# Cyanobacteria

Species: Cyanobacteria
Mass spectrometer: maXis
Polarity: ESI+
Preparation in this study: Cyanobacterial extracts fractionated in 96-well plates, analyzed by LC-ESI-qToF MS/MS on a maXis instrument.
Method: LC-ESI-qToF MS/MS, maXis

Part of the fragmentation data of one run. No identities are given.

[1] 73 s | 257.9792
[178.9468; 1.00 | 134.9558; 0.30 | 196.9579; 0.20 | 179.9507; 0.09 | 120.0917; 0.05 | 172.9909; 0.05 | 161.1388; 0.05 | 199.9302; 0.04 | 219.9373; 0.04 | 121.0982; 0.04 | 223.0920; 0.04 | 133.9143; 0.04 | 181.0643; 0.04 | 150.9468; 0.04]

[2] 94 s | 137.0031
[97.9947; 1.00 | 106.9999; 0.68 | 116.0053; 0.30 | 106.9827; 0.09 | 107.9985; 0.08 | 117.0404; 0.08 | 98.9840; 0.07 | 90.9844; 0.07 | 100.0060; 0.06 | 124.0120; 0.06 | 125.0136; 0.06 | 109.0117; 0.06 | 97.0216; 0.06 | 111.0430; 0.06]

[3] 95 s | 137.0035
[97.9942; 1.00 | 106.9991; 0.71 | 116.0040; 0.49 | 90.0094; 0.09 | 90.9834; 0.08 | 99.9867; 0.08 | 82.9771; 0.08 | 98.9898; 0.08 | 121.0424; 0.08 | 106.9395; 0.07 | 109.0076; 0.07 | 110.9990; 0.07 | 97.9157; 0.07 | 101.0021; 0.07]

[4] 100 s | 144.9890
[114.9867; 1.00 | 105.9800; 0.89 | 97.9944; 0.59 | 106.9999; 0.43 | 123.9917; 0.26 | 116.0038; 0.23 | 136.9991; 0.20 | 144.9925; 0.19 | 104.9817; 0.15 | 106.9786; 0.15 | 134.9222; 0.13 | 115.9828; 0.10 | 107.9980; 0.10 | 117.0146; 0.10]

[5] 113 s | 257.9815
[178.9465; 1.00 | 134.9548; 0.32 | 179.9626; 0.26 | 196.9605; 0.17 | 180.9441; 0.09 | 212.9610; 0.08 | 159.0640; 0.08 | 218.9383; 0.08 | 189.0074; 0.08 | 133.9099; 0.07 | 133.0821; 0.07 | 183.1030; 0.07 | 163.0674; 0.07 | 175.1101; 0.07]

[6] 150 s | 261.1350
[261.1324; 1.00 | 162.9751; 0.17 | 197.9693; 0.11 | 176.1571; 0.11 | 143.9987; 0.10 | 121.1015; 0.09 | 243.0977; 0.09 | 178.9480; 0.09 | 140.0072; 0.08 | 175.1099; 0.08 | 210.1146; 0.08 | 244.9840; 0.08 | 240.9851; 0.08 | 115.0637; 0.07]

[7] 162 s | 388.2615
[308.9754; 1.00 | 371.2276; 0.36 | 214.9890; 0.30 | 230.9610; 0.30 | 149.0215; 0.23 | 230.8926; 0.17 | 308.9037; 0.16 | 310.9720; 0.13 | 311.1374; 0.12 | 327.2022; 0.10 | 309.9796; 0.10 | 136.9761; 0.09 | 233.0070; 0.09 | 177.1111; 0.08]

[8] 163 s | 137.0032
[97.9951; 1.00 | 107.0004; 0.59 | 116.9286; 0.12 | 116.0067; 0.12 | 114.9911; 0.11 | 105.9785; 0.10 | 57.9847; 0.10 | 119.0233; 0.09 | 64.0349; 0.08 | 120.0787; 0.08 | 112.0352; 0.07 | 95.0246; 0.07 | 98.9901; 0.07 | 99.9548; 0.07]

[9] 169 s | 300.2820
[300.2783; 1.00 | 240.9855; 0.15 | 162.9711; 0.12 | 140.1465; 0.09 | 257.2475; 0.07 | 283.1778; 0.06 | 223.9432; 0.06 | 285.1747; 0.06 | 212.0317; 0.06 | 261.1738; 0.05 | 240.1189; 0.05 | 215.1089; 0.05 | 259.1258; 0.05 | 274.0892; 0.05]

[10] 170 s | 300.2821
[300.2791; 1.00 | 140.1431; 0.07 | 162.9720; 0.06 | 263.7348; 0.05 | 221.1118; 0.03 | 240.9925; 0.03 | 267.1225; 0.03 | 298.1445; 0.02 | 223.9434; 0.02 | 264.2286; 0.02 | 283.0812; 0.02 | 213.0043; 0.02 | 185.9851; 0.02 | 292.7701; 0.02]

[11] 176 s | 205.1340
[205.1319; 1.00 | 178.1192; 0.55 | 162.9737; 0.37 | 179.1278; 0.11 | 180.9842; 0.09 | 107.0034; 0.06 | 116.9759; 0.06 | 173.0670; 0.06 | 188.0727; 0.05 | 142.0114; 0.05 | 97.9926; 0.05 | 110.0178; 0.05 | 144.0585; 0.05 | 162.0624; 0.05]

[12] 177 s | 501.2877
[499.2674; 1.00 | 501.2812; 0.71 | 483.2713; 0.17 | 311.1300; 0.13 | 498.2890; 0.12 | 485.2560; 0.11 | 158.9660; 0.11 | 235.1324; 0.11 | 330.1429; 0.11 | 462.2080; 0.11 | 161.1263; 0.10 | 279.1306; 0.10 | 283.0915; 0.10 | 499.1779; 0.10]

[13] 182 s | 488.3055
[488.2991; 1.00 | 413.2641; 0.10 | 485.2805; 0.06 | 470.2897; 0.06 | 449.2076; 0.05 | 486.2582; 0.04 | 151.0400; 0.04 | 215.0676; 0.04 | 230.1269; 0.04 | 275.1250; 0.04 | 471.2993; 0.04 | 189.0922; 0.03 | 419.2193; 0.03 | 153.0548; 0.03]

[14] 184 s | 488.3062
[413.2647; 1.00 | 485.2837; 0.55 | 470.2849; 0.39 | 412.2739; 0.33 | 245.1603; 0.32 | 436.2422; 0.31 | 176.0883; 0.29 | 486.2932; 0.29 | 284.1469; 0.28 | 263.1720; 0.27 | 137.0626; 0.26 | 165.0581; 0.26 | 175.0748; 0.26 | 247.1337; 0.26]

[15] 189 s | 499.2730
[499.2660; 1.00 | 497.2474; 0.52 | 481.2556; 0.14 | 482.2564; 0.14 | 263.1621; 0.11 | 366.1754; 0.10 | 322.9824; 0.09 | 480.1534; 0.08 | 196.1021; 0.08 | 300.1446; 0.08 | 371.1469; 0.08 | 443.2336; 0.08 | 467.2133; 0.08 | 248.0498; 0.08]

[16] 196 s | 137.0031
[97.9940; 1.00 | 106.9998; 0.42 | 116.0044; 0.17 | 107.0884; 0.08 | 99.9885; 0.07 | 120.0045; 0.06 | 134.9805; 0.05 | 82.0117; 0.05 | 107.9996; 0.05 | 115.0017; 0.04 | 124.9713; 0.04 | 113.9582; 0.04 | 98.9908; 0.04 | 109.0075; 0.04]

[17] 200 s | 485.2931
[483.2715; 1.00 | 485.2875; 0.78 | 467.2798; 0.27 | 283.1317; 0.13 | 482.2564; 0.11 | 468.2812; 0.10 | 465.2596; 0.10 | 263.1590; 0.09 | 481.2579; 0.09 | 227.0703; 0.08 | 466.2678; 0.05 | 281.1147; 0.05 | 284.1362; 0.05 | 165.0532; 0.04]

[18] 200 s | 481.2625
[481.2574; 1.00 | 479.2534; 0.26 | 137.0621; 0.26 | 467.2818; 0.23 | 263.1564; 0.21 | 465.2433; 0.20 | 466.2216; 0.19 | 427.2483; 0.17 | 181.1020; 0.16 | 403.1255; 0.16 | 137.0954; 0.16 | 272.1389; 0.16 | 447.2569; 0.16 | 257.2263; 0.15]

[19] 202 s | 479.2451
[479.2397; 1.00 | 477.2265; 0.35 | 463.2434; 0.31 | 465.2611; 0.25 | 467.2820; 0.20 | 175.0747; 0.20 | 371.1810; 0.19 | 151.0716; 0.18 | 464.2497; 0.18 | 425.2585; 0.17 | 247.1225; 0.16 | 123.0860; 0.15 | 143.1140; 0.14 | 292.1062; 0.14]

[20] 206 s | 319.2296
[162.9734; 1.00 | 319.2257; 0.57 | 240.9883; 0.55 | 180.9852; 0.19 | 317.2090; 0.09 | 241.9946; 0.08 | 242.9834; 0.08 | 164.9689; 0.08 | 187.0913; 0.06 | 175.0757; 0.04 | 255.0984; 0.04 | 223.0327; 0.04 | 241.0227; 0.04 | 194.7914; 0.04]

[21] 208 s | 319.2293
[319.2252; 1.00 | 162.9745; 0.56 | 240.9884; 0.24 | 163.9745; 0.15 | 180.9832; 0.14 | 317.2042; 0.09 | 157.1071; 0.08 | 121.1038; 0.08 | 238.1082; 0.08 | 229.0894; 0.07 | 162.8438; 0.07 | 228.0874; 0.07 | 251.1311; 0.07 | 177.0221; 0.07]

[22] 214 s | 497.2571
[497.2501; 1.00 | 495.2329; 0.25 | 465.2358; 0.14 | 465.2278; 0.10 | 463.2346; 0.09 | 382.1761; 0.08 | 467.2354; 0.07 | 399.1770; 0.07 | 479.2365; 0.07 | 323.1610; 0.06 | 189.0884; 0.06 | 176.0805; 0.06 | 410.2181; 0.06 | 398.1697; 0.06]

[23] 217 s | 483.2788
[481.2549; 1.00 | 263.1604; 0.29 | 465.2598; 0.20 | 264.1610; 0.19 | 439.2773; 0.15 | 463.2422; 0.12 | 480.2335; 0.12 | 464.2637; 0.11 | 467.2758; 0.10 | 329.1149; 0.09 | 276.2151; 0.08 | 431.9421; 0.07 | 333.1938; 0.07 | 466.2539; 0.07]

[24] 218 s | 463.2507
[463.2463; 1.00 | 425.2726; 0.15 | 426.2715; 0.10 | 461.2332; 0.08 | 443.2770; 0.06 | 408.2617; 0.05 | 447.2579; 0.04 | 445.2297; 0.04 | 239.1088; 0.04 | 460.2094; 0.03 | 407.2584; 0.03 | 175.0757; 0.03 | 300.2959; 0.03 | 304.1052; 0.03]

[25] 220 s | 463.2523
[463.2461; 1.00 | 425.2679; 0.11 | 407.2549; 0.06 | 443.2806; 0.06 | 426.2743; 0.05 | 461.2330; 0.05 | 153.0521; 0.02 | 308.9008; 0.02 | 128.1124; 0.02 | 159.1164; 0.02 | 283.1307; 0.02 | 387.2070; 0.02 | 461.2966; 0.02 | 447.2510; 0.02]

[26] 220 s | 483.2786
[481.2573; 1.00 | 263.1615; 0.63 | 464.2549; 0.37 | 317.2131; 0.29 | 465.2600; 0.28 | 463.2359; 0.27 | 467.2751; 0.24 | 318.2112; 0.24 | 175.0808; 0.23 | 264.1641; 0.23 | 243.1400; 0.22 | 466.2680; 0.22 | 449.2159; 0.20 | 145.0729; 0.19]

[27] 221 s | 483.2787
[483.2730; 1.00 | 481.2561; 0.53 | 263.1603; 0.11 | 317.2104; 0.10 | 465.2566; 0.08 | 466.2589; 0.06 | 467.2748; 0.06 | 433.2312; 0.04 | 464.2459; 0.04 | 439.2921; 0.03 | 318.2128; 0.03 | 463.2428; 0.03 | 349.1815; 0.03 | 435.2512; 0.03]

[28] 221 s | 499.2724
[499.2654; 1.00 | 497.2521; 0.45 | 367.1866; 0.21 | 467.2346; 0.20 | 465.2519; 0.19 | 481.3033; 0.18 | 226.9549; 0.18 | 479.2347; 0.16 | 480.2403; 0.16 | 146.0558; 0.16 | 297.1079; 0.15 | 299.1169; 0.14 | 201.0938; 0.14 | 371.1545; 0.13]

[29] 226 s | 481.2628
[479.2401; 1.00 | 465.2557; 0.22 | 464.2546; 0.21 | 463.2476; 0.17 | 449.2260; 0.15 | 478.2331; 0.15 | 260.1646; 0.14 | 403.1732; 0.14 | 233.1563; 0.13 | 467.2686; 0.13 | 367.1883; 0.12 | 466.2647; 0.12 | 366.1936; 0.11 | 395.1868; 0.11]

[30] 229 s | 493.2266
[493.2208; 1.00 | 361.1403; 0.57 | 362.1443; 0.22 | 491.2077; 0.16 | 374.1839; 0.13 | 278.0893; 0.11 | 461.1971; 0.11 | 175.0729; 0.09 | 377.1451; 0.09 | 459.2162; 0.09 | 477.2175; 0.09 | 135.1169; 0.08 | 421.1951; 0.08 | 335.1260; 0.07]

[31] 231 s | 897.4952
[437.1913; 1.00 | 483.3065; 0.28 | 438.1940; 0.25 | 453.1684; 0.14 | 439.2069; 0.13 | 484.3080; 0.11 | 454.1619; 0.09 | 481.2200; 0.08 | 482.2677; 0.08 | 479.2446; 0.07 | 484.2713; 0.07 | 349.7727; 0.07 | 215.0649; 0.06 | 482.2349; 0.06]

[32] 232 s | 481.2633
[479.2411; 1.00 | 463.2418; 0.73 | 465.2609; 0.49 | 464.2794; 0.42 | 466.2675; 0.37 | 407.2177; 0.27 | 464.2408; 0.25 | 446.2417; 0.22 | 362.1527; 0.21 | 449.2295; 0.21 | 451.2380; 0.21 | 195.0982; 0.21 | 365.1716; 0.21 | 404.1900; 0.19]

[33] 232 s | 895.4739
[437.1949; 1.00 | 438.1966; 0.37 | 483.3079; 0.18 | 484.3091; 0.13 | 439.2019; 0.12 | 453.1753; 0.11 | 481.2469; 0.09 | 480.2661; 0.06 | 457.2234; 0.05 | 599.2706; 0.05 | 481.2762; 0.05 | 189.1303; 0.05 | 479.2447; 0.05 | 486.2689; 0.05]

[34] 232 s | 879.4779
[437.1919; 1.00 | 438.1974; 0.47 | 467.2785; 0.40 | 463.2461; 0.20 | 439.1945; 0.15 | 469.3044; 0.12 | 468.2760; 0.08 | 333.1691; 0.08 | 273.0488; 0.08 | 145.0706; 0.07 | 701.8969; 0.07 | 613.7542; 0.07 | 314.3699; 0.07 | 510.3021; 0.07]

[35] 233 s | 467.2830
[467.2776; 1.00 | 465.2605; 0.52 | 464.2389; 0.07 | 213.0573; 0.07 | 450.2607; 0.07 | 449.2549; 0.07 | 448.2487; 0.06 | 309.9252; 0.05 | 227.0686; 0.05 | 105.0707; 0.05 | 227.1682; 0.05 | 233.1222; 0.05 | 279.1269; 0.05 | 151.0789; 0.04]

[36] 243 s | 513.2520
[513.2452; 1.00 | 249.1480; 0.31 | 271.0901; 0.26 | 511.2370; 0.20 | 482.2515; 0.15 | 314.1215; 0.14 | 479.2268; 0.14 | 296.1297; 0.14 | 337.1761; 0.12 | 241.7951; 0.12 | 281.1172; 0.12 | 313.1200; 0.12 | 353.1666; 0.12 | 382.1756; 0.12]

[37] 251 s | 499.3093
[499.3031; 1.00 | 497.2509; 0.58 | 481.2919; 0.23 | 263.1613; 0.19 | 482.3002; 0.12 | 331.2251; 0.07 | 479.2389; 0.07 | 264.1640; 0.06 | 480.2471; 0.06 | 367.1912; 0.04 | 269.1222; 0.04 | 194.1296; 0.04 | 468.2713; 0.03 | 233.1461; 0.03]

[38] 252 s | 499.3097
[499.3038; 1.00 | 497.2521; 0.44 | 481.2937; 0.41 | 482.2978; 0.33 | 263.1619; 0.28 | 483.3040; 0.16 | 480.2432; 0.11 | 264.1636; 0.08 | 479.2433; 0.07 | 316.1295; 0.07 | 461.2397; 0.06 | 194.1253; 0.06 | 345.2480; 0.06 | 282.1218; 0.06]

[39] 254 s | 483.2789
[483.2751; 1.00 | 481.2580; 0.78 | 283.1278; 0.24 | 463.2474; 0.17 | 282.1236; 0.16 | 351.1928; 0.16 | 451.2477; 0.14 | 450.2358; 0.12 | 464.2501; 0.12 | 281.1138; 0.10 | 449.2669; 0.10 | 449.2255; 0.09 | 263.1581; 0.09 | 298.1117; 0.09]

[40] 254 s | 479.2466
[479.2403; 1.00 | 191.1091; 0.71 | 151.0734; 0.61 | 195.0979; 0.54 | 192.1107; 0.38 | 277.0795; 0.37 | 464.2728; 0.35 | 462.2357; 0.34 | 243.1373; 0.34 | 183.1372; 0.32 | 177.0936; 0.31 | 441.3010; 0.31 | 447.2541; 0.30 | 463.2395; 0.29]

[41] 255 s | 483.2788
[483.2746; 1.00 | 481.2892; 0.76 | 481.2589; 0.51 | 351.1948; 0.18 | 283.1311; 0.14 | 448.2603; 0.12 | 349.1747; 0.12 | 465.2615; 0.11 | 350.1836; 0.11 | 451.2423; 0.10 | 480.2416; 0.09 | 449.2692; 0.09 | 463.2451; 0.08 | 433.2335; 0.07]

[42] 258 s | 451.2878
[451.2833; 1.00 | 449.2651; 0.29 | 437.2262; 0.07 | 213.0525; 0.06 | 419.2211; 0.06 | 407.2618; 0.05 | 403.2172; 0.05 | 264.1142; 0.04 | 447.2573; 0.04 | 448.2486; 0.04 | 317.1356; 0.04 | 390.2625; 0.03 | 175.0757; 0.03 | 176.0723; 0.03]

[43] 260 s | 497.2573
[497.2523; 1.00 | 495.2402; 0.28 | 479.2547; 0.15 | 482.2943; 0.15 | 465.2220; 0.11 | 463.2518; 0.11 | 297.1101; 0.11 | 365.2098; 0.09 | 381.2061; 0.09 | 365.1676; 0.08 | 181.0791; 0.07 | 447.2187; 0.07 | 357.2084; 0.07 | 283.0948; 0.07]

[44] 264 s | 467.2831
[467.2767; 1.00 | 465.2627; 0.59 | 449.2636; 0.17 | 435.2494; 0.13 | 315.1560; 0.10 | 450.2711; 0.10 | 301.2113; 0.08 | 434.2383; 0.05 | 447.2578; 0.05 | 436.2559; 0.05 | 160.0860; 0.05 | 177.0899; 0.05 | 317.2085; 0.04 | 281.1081; 0.04]

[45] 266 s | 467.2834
[465.2599; 1.00 | 449.2661; 0.35 | 315.1557; 0.17 | 450.2721; 0.15 | 447.2395; 0.11 | 228.1529; 0.10 | 434.2397; 0.10 | 298.1480; 0.10 | 433.2363; 0.08 | 436.2475; 0.08 | 301.2149; 0.07 | 137.0601; 0.07 | 191.1003; 0.07 | 286.1834; 0.07]

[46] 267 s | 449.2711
[449.2653; 1.00 | 447.2484; 0.58 | 191.0399; 0.10 | 215.1788; 0.10 | 214.9220; 0.09 | 285.1817; 0.08 | 215.0738; 0.08 | 354.0553; 0.08 | 250.9037; 0.07 | 227.0723; 0.07 | 227.1862; 0.07 | 447.1088; 0.07 | 175.0756; 0.07 | 432.2152; 0.07]

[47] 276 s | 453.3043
[451.2816; 1.00 | 215.0665; 0.12 | 211.0731; 0.11 | 137.0577; 0.10 | 269.1717; 0.10 | 450.2601; 0.09 | 380.7001; 0.09 | 109.1051; 0.08 | 311.0400; 0.08 | 324.0482; 0.08 | 281.1152; 0.08 | 241.1206; 0.08 | 214.0589; 0.08 | 295.0623; 0.08]

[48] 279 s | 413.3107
[413.3050; 1.00 | 137.0594; 0.63 | 177.0917; 0.20 | 395.2946; 0.16 | 191.1062; 0.15 | 163.0750; 0.14 | 245.1540; 0.14 | 189.0910; 0.13 | 109.0987; 0.11 | 217.1257; 0.11 | 133.0647; 0.11 | 410.2764; 0.10 | 203.1075; 0.10 | 273.1861; 0.10]

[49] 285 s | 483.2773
[481.2590; 1.00 | 483.2724; 0.76 | 465.2577; 0.25 | 283.1260; 0.22 | 466.2662; 0.17 | 282.1208; 0.17 | 480.2479; 0.15 | 447.2580; 0.14 | 365.1698; 0.13 | 395.1807; 0.12 | 261.1532; 0.12 | 263.1107; 0.12 | 383.1830; 0.12 | 257.1179; 0.11]

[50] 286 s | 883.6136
[453.2976; 1.00 | 451.2833; 0.56 | 454.3028; 0.41 | 452.2845; 0.32 | 449.2687; 0.23 | 455.3003; 0.12 | 450.2719; 0.08 | 751.1806; 0.05 | 836.2838; 0.05 | 433.2675; 0.05 | 839.1179; 0.05 | 425.2966; 0.05 | 442.2954; 0.05 | 203.1004; 0.05]

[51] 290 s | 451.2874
[451.2816; 1.00 | 449.2662; 0.37 | 302.2205; 0.05 | 393.1346; 0.04 | 448.2526; 0.04 | 403.2237; 0.03 | 169.0999; 0.03 | 397.2771; 0.03 | 240.1242; 0.03 | 309.1451; 0.03 | 173.0222; 0.03 | 379.2427; 0.03 | 311.1394; 0.02 | 325.2122; 0.02]

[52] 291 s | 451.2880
[451.2824; 1.00 | 449.2623; 0.27 | 238.0468; 0.08 | 187.0724; 0.07 | 371.2312; 0.07 | 265.1355; 0.07 | 205.0794; 0.07 | 154.0512; 0.07 | 190.1693; 0.07 | 261.1258; 0.07 | 173.0178; 0.06 | 254.0697; 0.06 | 334.2711; 0.06 | 392.9844; 0.06]

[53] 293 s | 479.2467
[449.2351; 1.00 | 479.2402; 0.82 | 477.2209; 0.77 | 298.1145; 0.62 | 137.0581; 0.55 | 381.1672; 0.53 | 463.2462; 0.47 | 464.2496; 0.45 | 465.2655; 0.45 | 241.1552; 0.43 | 348.1747; 0.36 | 214.9164; 0.36 | 296.1443; 0.36 | 341.1728; 0.36]

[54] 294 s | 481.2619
[481.2563; 1.00 | 479.2378; 0.14 | 285.1835; 0.14 | 463.2481; 0.12 | 450.2310; 0.10 | 465.2580; 0.10 | 451.2444; 0.09 | 449.2324; 0.07 | 195.0990; 0.07 | 464.2514; 0.07 | 466.2685; 0.06 | 461.2349; 0.06 | 137.0590; 0.06 | 381.1693; 0.05]

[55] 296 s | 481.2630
[481.2565; 1.00 | 449.2296; 0.28 | 465.2613; 0.12 | 479.2381; 0.12 | 463.2428; 0.11 | 464.2517; 0.11 | 450.2340; 0.10 | 479.2694; 0.09 | 463.2781; 0.09 | 466.2619; 0.07 | 451.2415; 0.07 | 310.1508; 0.06 | 423.2145; 0.06 | 317.2090; 0.06]

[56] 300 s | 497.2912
[497.2841; 1.00 | 495.2579; 0.21 | 495.2230; 0.20 | 295.1290; 0.18 | 465.2262; 0.15 | 281.1157; 0.12 | 479.2599; 0.10 | 466.3201; 0.10 | 112.0836; 0.09 | 480.2719; 0.08 | 439.2405; 0.08 | 293.1752; 0.08 | 291.0323; 0.08 | 318.6756; 0.08]

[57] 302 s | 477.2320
[477.2250; 1.00 | 175.0758; 0.70 | 445.2028; 0.29 | 463.2427; 0.29 | 461.2237; 0.25 | 197.0564; 0.23 | 347.1633; 0.20 | 449.2346; 0.19 | 231.1353; 0.19 | 325.0999; 0.18 | 176.0830; 0.18 | 460.2207; 0.17 | 405.1976; 0.17 | 446.1920; 0.17]

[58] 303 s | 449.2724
[447.2488; 1.00 | 301.2094; 0.51 | 277.0758; 0.32 | 365.1459; 0.26 | 225.0852; 0.25 | 194.0863; 0.23 | 225.1061; 0.23 | 337.1880; 0.21 | 205.0933; 0.21 | 355.0971; 0.21 | 365.2308; 0.21 | 371.1873; 0.21 | 187.1483; 0.20 | 269.0251; 0.20]

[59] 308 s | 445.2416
[240.1086; 1.00 | 107.0834; 0.93 | 443.2492; 0.91 | 391.2732; 0.78 | 175.0775; 0.63 | 221.0790; 0.58 | 226.0942; 0.58 | 267.1491; 0.58 | 176.0784; 0.57 | 95.0870; 0.56 | 109.1080; 0.56 | 149.1369; 0.56 | 425.2690; 0.56 | 196.1192; 0.54]

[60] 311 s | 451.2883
[449.2642; 1.00 | 301.2158; 0.08 | 448.2542; 0.08 | 353.1682; 0.06 | 237.1751; 0.06 | 223.1187; 0.06 | 371.1939; 0.05 | 319.6568; 0.05 | 211.0675; 0.05 | 449.3756; 0.05 | 352.7382; 0.05 | 95.0866; 0.05 | 139.0737; 0.05 | 287.1136; 0.05]

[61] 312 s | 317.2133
[317.2093; 1.00 | 285.1832; 0.53 | 315.2236; 0.42 | 165.0881; 0.30 | 299.1990; 0.26 | 148.0857; 0.17 | 177.0852; 0.15 | 237.1872; 0.14 | 315.1851; 0.13 | 259.1657; 0.13 | 241.1639; 0.13 | 260.1676; 0.13 | 214.1347; 0.12 | 300.2024; 0.11]

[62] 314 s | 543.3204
[237.0553; 1.00 | 173.0561; 0.58 | 329.2466; 0.56 | 395.1866; 0.29 | 482.2570; 0.22 | 236.0435; 0.20 | 194.1287; 0.19 | 459.1527; 0.19 | 524.2703; 0.19 | 239.0527; 0.19 | 175.0743; 0.18 | 301.2081; 0.17 | 465.2389; 0.17 | 330.2453; 0.16]

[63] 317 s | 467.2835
[465.2601; 1.00 | 449.2685; 0.54 | 299.1187; 0.29 | 317.2131; 0.27 | 447.2525; 0.27 | 450.2754; 0.24 | 282.1212; 0.19 | 300.1237; 0.18 | 431.2645; 0.16 | 366.1827; 0.15 | 384.1923; 0.15 | 433.2234; 0.15 | 307.1359; 0.15 | 382.2325; 0.14]

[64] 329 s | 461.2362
[461.2303; 1.00 | 425.3051; 0.54 | 151.0767; 0.28 | 426.3087; 0.27 | 459.2720; 0.26 | 447.2469; 0.25 | 203.1070; 0.23 | 175.0738; 0.23 | 449.2621; 0.22 | 443.2161; 0.21 | 285.1844; 0.20 | 231.1434; 0.19 | 245.1486; 0.19 | 429.2050; 0.18]

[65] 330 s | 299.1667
[232.1116; 1.00 | 240.9897; 0.74 | 297.1464; 0.71 | 220.9334; 0.67 | 214.9175; 0.64 | 161.0573; 0.60 | 245.2428; 0.60 | 149.1305; 0.59 | 201.0548; 0.58 | 189.0959; 0.57 | 151.0752; 0.56 | 253.0143; 0.53 | 111.0830; 0.52 | 120.0940; 0.52]

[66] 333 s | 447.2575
[445.2394; 1.00 | 428.2798; 0.41 | 359.1406; 0.34 | 253.1155; 0.30 | 151.1093; 0.30 | 410.2701; 0.28 | 241.1613; 0.27 | 95.0848; 0.26 | 302.2181; 0.26 | 365.2007; 0.26 | 107.9691; 0.24 | 175.0731; 0.24 | 201.0880; 0.24 | 262.2241; 0.24]

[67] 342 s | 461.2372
[461.2307; 1.00 | 429.2037; 0.67 | 430.2057; 0.19 | 444.2266; 0.11 | 443.2186; 0.08 | 445.2314; 0.04 | 431.2077; 0.03 | 428.1958; 0.02 | 426.2144; 0.02 | 441.2623; 0.02 | 277.0836; 0.02 | 403.1883; 0.02 | 345.1403; 0.01 | 389.1698; 0.01]

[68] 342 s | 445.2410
[442.2642; 1.00 | 137.0592; 0.87 | 133.1045; 0.68 | 425.2665; 0.60 | 175.0785; 0.56 | 407.2569; 0.53 | 232.1038; 0.52 | 408.2695; 0.47 | 44.9461; 0.44 | 231.1386; 0.44 | 409.2726; 0.42 | 227.1090; 0.40 | 138.0684; 0.40 | 299.1952; 0.40]

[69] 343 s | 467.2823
[465.2614; 1.00 | 467.2763; 0.76 | 447.2511; 0.12 | 433.2343; 0.06 | 449.2645; 0.05 | 448.2519; 0.05 | 464.2395; 0.04 | 434.2377; 0.04 | 435.2465; 0.04 | 313.2079; 0.03 | 365.1713; 0.03 | 229.0849; 0.03 | 366.1858; 0.03 | 285.1877; 0.03]

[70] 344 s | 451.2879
[449.2651; 1.00 | 282.9670; 0.23 | 359.1626; 0.22 | 137.0531; 0.21 | 302.2162; 0.21 | 336.2126; 0.20 | 107.0856; 0.20 | 252.1181; 0.20 | 285.0465; 0.20 | 163.1048; 0.19 | 213.0498; 0.19 | 227.0720; 0.19 | 277.1219; 0.19 | 215.0677; 0.19]

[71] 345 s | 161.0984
[161.0970; 1.00 | 146.0733; 0.13 | 131.0493; 0.10 | 121.0652; 0.07 | 131.0897; 0.07 | 133.1032; 0.06 | 88.0265; 0.06 | 102.0088; 0.06 | 134.1057; 0.06 | 145.0623; 0.06 | 147.0744; 0.05 | 105.0687; 0.05 | 132.0576; 0.04 | 105.0301; 0.04]

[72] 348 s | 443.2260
[441.2640; 1.00 | 425.2701; 0.63 | 409.2751; 0.61 | 407.2587; 0.60 | 127.1111; 0.59 | 426.2705; 0.54 | 191.1064; 0.53 | 317.1398; 0.50 | 175.0735; 0.45 | 201.0902; 0.44 | 243.1353; 0.35 | 149.1319; 0.33 | 383.2509; 0.33 | 299.2016; 0.32]

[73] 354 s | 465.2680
[465.2613; 1.00 | 463.2426; 0.23 | 447.2504; 0.21 | 448.2520; 0.15 | 449.2650; 0.09 | 217.1209; 0.07 | 367.1889; 0.06 | 433.2381; 0.05 | 245.1510; 0.05 | 445.2327; 0.05 | 407.2264; 0.04 | 381.1985; 0.04 | 366.1720; 0.04 | 365.1682; 0.04]

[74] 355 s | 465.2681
[447.2509; 1.00 | 463.2411; 0.88 | 444.2196; 0.42 | 449.2614; 0.42 | 448.2570; 0.33 | 462.2302; 0.32 | 281.1110; 0.26 | 395.2303; 0.26 | 197.0544; 0.23 | 431.2217; 0.22 | 191.1046; 0.21 | 462.2815; 0.20 | 279.0982; 0.18 | 285.1910; 0.17]

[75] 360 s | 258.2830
[256.3025; 1.00 | 221.0844; 0.61 | 179.9646; 0.60 | 256.2626; 0.58 | 201.1565; 0.52 | 203.1770; 0.50 | 231.1233; 0.48 | 239.0991; 0.47 | 214.0910; 0.45 | 230.0968; 0.45 | 197.9710; 0.44 | 202.0919; 0.43 | 119.0863; 0.42 | 118.0223; 0.38]

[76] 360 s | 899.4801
[461.2289; 1.00 | 459.2140; 0.41 | 443.2186; 0.38 | 361.1425; 0.35 | 462.2294; 0.33 | 427.1936; 0.19 | 460.2192; 0.15 | 445.2337; 0.14 | 465.2535; 0.09 | 362.1469; 0.09 | 363.1499; 0.09 | 463.2408; 0.09 | 463.2720; 0.08 | 464.2342; 0.08]

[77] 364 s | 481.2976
[481.2907; 1.00 | 479.2424; 0.21 | 479.2724; 0.17 | 449.2650; 0.14 | 464.2851; 0.13 | 297.1473; 0.11 | 463.2442; 0.10 | 463.2831; 0.10 | 464.2530; 0.10 | 365.2073; 0.09 | 445.2369; 0.09 | 435.2520; 0.07 | 283.1300; 0.07 | 364.2005; 0.06]

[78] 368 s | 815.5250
[505.2466; 1.00 | 513.1869; 0.95 | 344.8872; 0.89 | 277.0818; 0.81 | 303.1195; 0.80 | 175.0831; 0.77 | 225.0937; 0.74 | 507.2742; 0.74 | 374.9511; 0.72 | 311.0854; 0.71 | 479.2449; 0.69 | 179.0370; 0.66 | 360.9031; 0.66 | 551.3047; 0.66]

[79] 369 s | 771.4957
[771.4856; 1.00 | 767.5497; 0.13 | 459.2116; 0.13 | 461.2325; 0.13 | 335.1256; 0.11 | 463.2132; 0.11 | 493.3255; 0.11 | 495.2757; 0.09 | 554.9986; 0.09 | 767.4229; 0.09 | 481.2475; 0.09 | 684.2757; 0.09 | 425.0166; 0.08 | 434.2489; 0.08]

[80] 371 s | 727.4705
[449.2668; 1.00 | 447.2479; 0.58 | 451.2935; 0.53 | 723.4898; 0.52 | 450.2658; 0.41 | 226.9555; 0.41 | 310.2270; 0.40 | 389.1547; 0.39 | 196.9920; 0.37 | 271.0958; 0.36 | 354.1043; 0.35 | 302.1476; 0.33 | 477.1921; 0.33 | 316.0344; 0.33]

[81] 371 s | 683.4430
[683.4328; 1.00 | 224.0773; 0.12 | 426.2122; 0.12 | 151.0766; 0.10 | 163.0114; 0.10 | 175.0073; 0.10 | 288.1232; 0.09 | 397.1656; 0.09 | 470.0282; 0.09 | 367.2575; 0.09 | 381.8669; 0.09 | 395.4857; 0.09 | 263.1009; 0.09 | 545.2063; 0.09]

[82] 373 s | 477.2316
[281.1169; 1.00 | 449.2267; 0.92 | 463.2828; 0.41 | 445.2311; 0.36 | 351.1302; 0.35 | 364.0272; 0.34 | 231.1277; 0.33 | 323.1295; 0.32 | 431.2174; 0.31 | 464.2521; 0.30 | 217.1254; 0.29 | 331.1641; 0.29 | 191.1134; 0.28 | 361.1356; 0.28]

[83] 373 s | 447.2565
[447.2517; 1.00 | 445.2342; 0.08 | 301.1421; 0.08 | 444.2196; 0.07 | 409.2798; 0.05 | 175.0741; 0.04 | 173.0818; 0.04 | 137.0590; 0.03 | 177.1611; 0.03 | 369.1264; 0.03 | 426.2763; 0.03 | 353.1588; 0.03 | 210.0685; 0.03 | 203.1761; 0.02]

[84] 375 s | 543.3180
[543.3117; 1.00 | 228.1094; 0.20 | 395.2296; 0.17 | 395.1838; 0.16 | 296.1720; 0.15 | 489.4857; 0.15 | 351.1992; 0.13 | 180.0798; 0.12 | 433.2493; 0.12 | 218.9934; 0.12 | 397.1921; 0.12 | 377.1714; 0.11 | 296.1271; 0.11 | 463.2126; 0.11]

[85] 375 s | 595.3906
[315.1915; 1.00 | 318.1173; 0.96 | 319.1274; 0.80 | 127.0353; 0.67 | 216.9278; 0.66 | 315.0894; 0.66 | 533.2349; 0.66 | 509.2629; 0.65 | 171.0745; 0.63 | 301.1373; 0.63 | 317.2092; 0.62 | 503.2265; 0.62 | 530.2335; 0.59 | 175.0726; 0.57]

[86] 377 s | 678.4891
[472.2948; 1.00 | 149.0987; 0.94 | 452.2228; 0.94 | 389.1927; 0.92 | 661.4484; 0.87 | 468.7504; 0.86 | 217.0626; 0.83 | 287.1670; 0.79 | 334.2117; 0.78 | 542.2113; 0.76 | 332.0612; 0.75 | 494.2527; 0.73 | 269.1454; 0.71 | 359.1810; 0.71]

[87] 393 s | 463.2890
[151.0756; 1.00 | 447.2492; 0.69 | 463.2881; 0.67 | 461.2235; 0.39 | 191.1028; 0.35 | 443.2130; 0.29 | 158.0982; 0.24 | 211.0759; 0.24 | 137.0600; 0.22 | 407.2522; 0.22 | 145.1015; 0.21 | 149.0939; 0.21 | 461.3183; 0.21 | 448.2626; 0.18]

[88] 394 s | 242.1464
[233.1370; 1.00 | 167.1091; 0.98 | 158.1036; 0.61 | 166.1004; 0.23 | 176.1123; 0.22 | 240.1261; 0.14 | 191.1067; 0.12 | 151.0765; 0.11 | 173.1125; 0.10 | 116.0777; 0.09 | 125.0625; 0.09 | 209.1026; 0.09 | 205.1103; 0.09 | 234.1438; 0.09]

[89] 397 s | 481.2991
[481.2933; 1.00 | 463.2830; 0.27 | 365.2108; 0.20 | 297.1470; 0.16 | 464.2867; 0.15 | 449.2711; 0.09 | 479.2733; 0.08 | 193.0829; 0.08 | 351.1945; 0.08 | 379.2244; 0.08 | 245.1143; 0.07 | 364.2032; 0.06 | 449.2331; 0.06 | 298.1513; 0.06]

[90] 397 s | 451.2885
[299.1620; 1.00 | 418.2479; 0.94 | 433.2726; 0.85 | 449.2669; 0.77 | 419.2553; 0.64 | 434.2792; 0.36 | 409.2104; 0.30 | 175.0732; 0.29 | 241.1196; 0.23 | 436.2532; 0.20 | 244.1783; 0.20 | 200.0346; 0.18 | 231.0906; 0.17 | 131.0943; 0.16]

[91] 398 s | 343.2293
[341.2655; 1.00 | 283.1990; 0.89 | 341.1671; 0.53 | 237.1019; 0.52 | 137.0628; 0.51 | 212.1362; 0.49 | 267.1355; 0.49 | 315.1895; 0.48 | 265.0901; 0.47 | 341.1948; 0.46 | 188.0809; 0.45 | 286.2278; 0.45 | 163.0699; 0.43 | 178.1360; 0.43]
